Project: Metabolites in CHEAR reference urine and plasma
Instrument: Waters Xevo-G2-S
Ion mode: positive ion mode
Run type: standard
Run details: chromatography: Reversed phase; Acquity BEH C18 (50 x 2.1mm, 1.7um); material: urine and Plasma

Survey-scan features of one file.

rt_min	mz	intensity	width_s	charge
2.25	556.282	4.1e2	7	-
2.25	253.068	4.0e2	10	-
2.25	237.044	3.9e2	25	-
2.25	425.286	3.9e2	8	-
2.25	207.013	3.6e2	8	-
2.25	133.996	3.4e2	14	-
2.25	354.932	3.3e2	8	-
2.25	137.960	3.1e2	9	-
2.25	304.299	2.9e2	11	-
2.27	344.231	6.6e2	13	-
2.27	149.081	6.2e2	28	-
2.27	448.351	4.7e2	13	-
2.27	250.032	4.3e2	12	-
2.27	242.283	3.5e2	6	-
2.27	188.958	3.0e2	8	-
2.27	180.080	2.7e2	7	-
2.27	313.912	2.4e2	12	-
2.29	133.531	6.2e2	11	-
2.29	391.896	3.5e2	6	-
2.29	199.185	3.0e2	10	-
2.29	154.123	2.7e2	7	-
2.30	172.045	7.5e2	8	-
2.30	92.037	4.3e2	38	-
2.30	188.974	4.3e2	17	-
2.30	125.982	3.6e2	6	-
2.30	343.919	2.8e2	6	-
2.30	224.992	2.5e2	8	-
2.32	291.974	6.3e2	6	-
2.32	114.015	5.4e2	11	-
2.32	98.961	5.4e2	30	-
2.32	134.069	4.4e2	23	-
2.32	158.189	3.9e2	17	-
2.32	332.318	3.3e2	27	-
2.34	89.038	6.6e2	13	-
2.34	287.011	6.5e2	10	-
2.34	108.072	5.8e2	8	-
2.34	167.988	5.1e2	12	-
2.34	336.907	3.9e2	9	-
2.34	164.509	3.8e2	8	-
2.34	167.016	3.5e2	6	-
2.34	300.906	3.5e2	5	-
2.36	142.979	7.5e2	10	-
2.36	167.984	7.5e2	13	-
2.36	332.326	7.1e2	13	-
2.36	185.993	7.0e2	9	-
2.36	207.170	5.6e2	11	-
2.36	476.309	4.4e2	6	-
2.36	336.868	4.2e2	14	-
2.36	130.067	3.7e2	12	-
2.36	430.907	3.2e2	7	-
2.37	100.514	5.1e2	8	-
2.37	139.013	5.0e2	4	-
2.37	238.953	4.0e2	7	-
2.37	564.354	3.9e2	12	-
2.37	204.081	3.8e2	8	-
2.37	331.001	3.0e2	6	-
2.39	136.039	7.2e2	5	-
2.39	229.141	7.0e2	12	-
2.39	300.893	5.5e2	7	-
2.39	128.045	4.7e2	4	-
2.39	448.375	4.2e2	5	-
2.39	172.978	3.9e2	16	-
2.39	430.946	3.8e2	8	-
2.39	94.039	3.7e2	5	-
2.41	138.028	7.5e2	7	-
2.41	283.176	6.4e2	7	-
2.41	195.122	3.6e2	19	-
2.42	482.823	6.6e2	8	-
2.42	160.034	4.9e2	7	-
2.42	219.070	3.8e2	11	-
2.44	88.506	6.9e2	10	-
2.44	304.301	4.7e2	10	-
2.44	407.817	4.4e2	5	-
2.44	202.985	3.0e2	7	-
2.44	183.963	3.0e2	12	-
2.44	91.007	2.9e2	18	-
2.46	233.089	7.4e2	12	-
2.46	430.926	6.4e2	18	-
2.46	332.890	5.0e2	6	-
2.46	179.143	4.4e2	27	-
2.46	272.902	3.7e2	5	-
2.46	100.956	2.9e2	11	-
2.46	300.198	2.5e2	10	-
2.47	172.517	7.0e2	6	-
2.47	336.873	5.4e2	6	-
2.47	118.066	4.1e2	12	-
2.47	405.897	3.7e2	10	-
2.47	537.517	3.4e2	5	-
2.49	302.988	6.8e2	5	-
2.49	344.224	6.1e2	12	-
2.49	283.905	5.7e2	18	-
2.49	335.868	4.7e2	8	-
2.49	283.927	4.6e2	7	-
2.49	178.990	3.4e2	10	-
2.49	556.287	3.0e2	6	-
2.51	330.917	6.5e2	16	-
2.51	339.867	6.5e2	8	-
2.51	332.877	6.0e2	13	-
2.51	115.983	5.0e2	6	-
2.51	187.987	3.6e2	9	-
2.51	238.941	3.4e2	9	-
2.51	313.923	2.8e2	7	-
2.53	130.528	6.7e2	10	-
2.53	583.722	3.1e2	9	-
2.55	167.153	6.3e2	23	-
2.55	133.991	5.1e2	11	-
2.55	179.022	4.8e2	6	-
2.55	338.330	4.5e2	10	-
2.55	527.793	2.9e2	13	-
2.56	185.064	7.0e2	11	-
2.56	119.524	5.7e2	19	-
2.56	334.893	5.6e2	8	-
2.56	300.909	5.3e2	5	-
2.56	128.951	4.6e2	7	-
2.56	170.971	4.2e2	13	-
2.56	579.746	4.2e2	10	-
2.56	274.055	3.8e2	10	-
2.56	306.902	2.8e2	8	-
2.58	246.859	7.3e2	16	-
2.58	168.979	5.5e2	9	-
2.58	556.267	4.9e2	16	-
2.58	188.980	4.6e2	19	-
2.58	97.513	3.9e2	12	-
2.58	553.745	3.3e2	9	-
2.60	465.793	7.7e2	7	-
2.60	332.334	7.2e2	26	-
2.60	201.970	6.7e2	9	-
2.60	174.096	6.6e2	10	-
2.60	242.895	4.7e2	9	-
2.60	272.905	4.5e2	14	-
2.60	478.820	3.4e2	11	-
2.60	158.961	2.5e2	8	-
2.61	128.949	5.0e2	8	-
2.61	472.763	3.9e2	9	-
2.61	392.789	3.9e2	6	-
2.61	286.887	3.6e2	8	-
2.61	403.821	3.3e2	7	-
2.61	158.953	2.9e2	8	-
2.61	336.887	2.2e2	11	-
2.63	115.979	6.8e2	14	-
2.63	432.276	5.7e2	25	-
2.63	375.912	3.1e2	11	-
2.63	427.854	2.5e2	12	-
2.65	112.514	7.2e2	11	-
2.65	359.812	5.5e2	14	-
2.65	185.981	4.6e2	13	-
2.65	167.946	4.6e2	10	-
2.65	111.970	3.7e2	13	-
2.65	136.997	3.4e2	9	-
2.65	150.130	3.1e2	11	-
2.66	132.044	6.8e2	8	-
2.66	113.011	6.5e2	8	-
2.66	585.709	6.1e2	11	-
2.66	193.920	6.0e2	14	-
2.66	133.995	4.7e2	30	-
2.66	259.891	4.7e2	6	-
2.66	372.255	4.5e2	8	-
2.66	425.793	3.5e2	11	-
2.66	203.976	3.1e2	6	-
2.66	409.832	3.1e2	7	-
2.66	470.793	2.3e2	8	-
2.68	283.914	7.6e2	9	-
2.68	364.796	6.7e2	7	-
2.68	181.992	6.4e2	14	-
2.68	476.306	5.7e2	31	-
2.68	120.014	5.6e2	26	-
2.68	117.027	5.5e2	19	-
2.68	388.251	4.9e2	8	-
2.68	395.798	4.7e2	13	-
2.68	439.806	4.6e2	7	-
2.68	332.888	4.5e2	6	-
2.68	434.821	4.0e2	7	-
2.68	569.745	3.3e2	8	-
2.68	133.530	2.9e2	13	-
2.70	279.840	5.9e2	6	-
2.70	195.996	5.9e2	7	-
2.70	537.523	5.8e2	5	-
2.70	359.828	5.1e2	9	-
2.70	155.988	5.1e2	9	-
2.70	435.812	3.0e2	6	-
2.70	178.119	2.3e2	16	-
2.72	318.906	7.1e2	10	-
2.72	147.975	5.4e2	11	-
2.72	136.993	5.1e2	22	-
2.72	291.905	3.0e2	7	-
2.72	375.888	2.8e2	9	-
2.72	281.865	2.8e2	5	-
2.72	319.880	2.7e2	6	-
2.72	433.848	2.1e2	8	-
2.73	300.994	7.7e2	7	-
2.73	119.519	5.8e2	12	-
2.73	415.760	5.3e2	17	-
2.73	332.327	4.8e2	8	-
2.73	335.875	3.6e2	12	-
2.73	339.851	3.4e2	5	-
2.73	281.851	2.9e2	11	-
2.73	425.782	2.7e2	13	-
2.75	413.763	6.7e2	20	-
2.75	370.849	6.5e2	7	-
2.75	275.871	5.9e2	7	-
